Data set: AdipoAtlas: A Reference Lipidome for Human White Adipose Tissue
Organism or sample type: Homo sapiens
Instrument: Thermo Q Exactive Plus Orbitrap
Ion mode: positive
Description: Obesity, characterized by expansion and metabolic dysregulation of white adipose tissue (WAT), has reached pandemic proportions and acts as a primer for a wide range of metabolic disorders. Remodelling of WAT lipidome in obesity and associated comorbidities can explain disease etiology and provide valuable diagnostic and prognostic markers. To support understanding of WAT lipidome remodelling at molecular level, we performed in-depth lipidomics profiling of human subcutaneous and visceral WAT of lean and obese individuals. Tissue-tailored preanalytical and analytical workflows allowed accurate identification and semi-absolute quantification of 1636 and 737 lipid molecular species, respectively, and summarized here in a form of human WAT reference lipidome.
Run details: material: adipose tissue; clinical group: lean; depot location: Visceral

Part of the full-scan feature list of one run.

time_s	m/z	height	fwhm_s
1072	771.575	8.6e5	10
1072	520.303	7.1e5	10
1074	784.571	1.7e6	19
1074	214.095	1.3e6	13
1075	750.543	2.0e6	12
1075	214.094	8.7e5	4
1075	752.559	7.3e5	9
1076	758.625	3.8e6	13
1077	144.982	4.2e6	8
1077	141.000	5.1e6	8
1077	118.065	2.3e6	30
1078	808.076	8.3e5	9
1079	102.092	3.7e6	5
1079	746.570	1.7e6	13
1079	796.621	1.4e6	16
1079	850.554	1.3e6	12
1079	759.628	1.0e6	12
1079	779.603	6.4e5	10
1080	718.538	3.9e6	10
1080	744.553	2.9e6	9
1080	177.055	1.6e6	16
1080	807.574	1.1e6	10
1080	214.084	1.3e6	6
1080	714.542	8.5e5	10
1081	144.982	4.7e6	6
1081	146.980	2.3e6	5
1082	596.525	1.1e6	7
1082	658.540	2.0e6	9
1082	684.556	8.4e5	10
1082	706.574	6.8e5	13
1083	141.000	4.7e6	6
1083	118.065	2.1e6	6
1083	149.023	1.7e6	9
1084	814.622	1.6e6	12
1084	214.095	1.3e6	7
1084	738.542	9.5e5	10
1085	214.084	1.5e6	11
1085	114.092	1.2e6	15
1085	215.095	6.4e5	9
1085	786.635	1.1e6	8
1086	214.095	1.4e6	5
1087	809.652	1.2e6	24
1088	795.574	1.0e6	13
1088	745.621	9.9e5	10
1088	196.648	8.1e5	5
1088	102.092	3.9e6	13
1088	756.590	3.4e6	12
1088	782.605	7.8e5	12
1089	790.536	8.3e5	8
1089	228.069	6.6e5	976
1089	749.588	3.1e6	15
1089	196.648	9.8e5	6
1089	121.123	7.6e5	87
1090	184.073	4.3e6	8
1090	798.093	7.9e5	12
1091	748.585	5.8e6	17
1091	824.555	1.8e6	18
1091	790.612	1.8e6	11
1091	786.551	6.8e5	15
1091	818.604	6.7e5	14
1092	809.083	3.1e6	12
1092	159.011	2.0e6	33
1093	141.000	5.1e6	6
1093	118.065	2.0e6	4
1094	149.023	1.8e6	5
1095	114.092	1.6e6	18
1095	797.591	7.2e5	13
1096	876.569	2.9e6	18
1097	146.980	2.5e6	12
1097	118.065	1.9e6	4
1097	149.023	1.8e6	5
1097	214.084	1.5e6	17
1097	752.558	1.9e6	11
1097	159.030	1.1e6	25
1098	734.625	1.9e6	15
1098	214.095	1.3e6	17
1098	714.542	8.1e5	10
1099	118.065	2.0e6	4
1099	103.956	9.6e5	10
1099	144.982	5.9e6	9
1099	171.149	7.6e5	33
1100	733.621	4.1e6	15
1100	149.023	1.6e6	3
1100	728.655	9.7e5	7
1100	755.603	9.5e5	11
1101	744.553	4.4e6	11
1101	766.535	6.4e5	10
1102	541.483	8.4e5	10
1102	735.628	6.2e5	11
1103	776.559	1.9e6	10
1103	149.023	1.9e6	5
1103	634.540	1.5e6	8
1103	810.585	1.1e6	8
1103	639.495	1.1e6	9
1103	1129.955	7.9e5	8
1103	118.065	2.1e6	16
1103	579.438	9.7e5	10
1104	1155.971	1.0e6	8
1104	125.986	8.6e5	41
1104	144.982	6.0e6	7
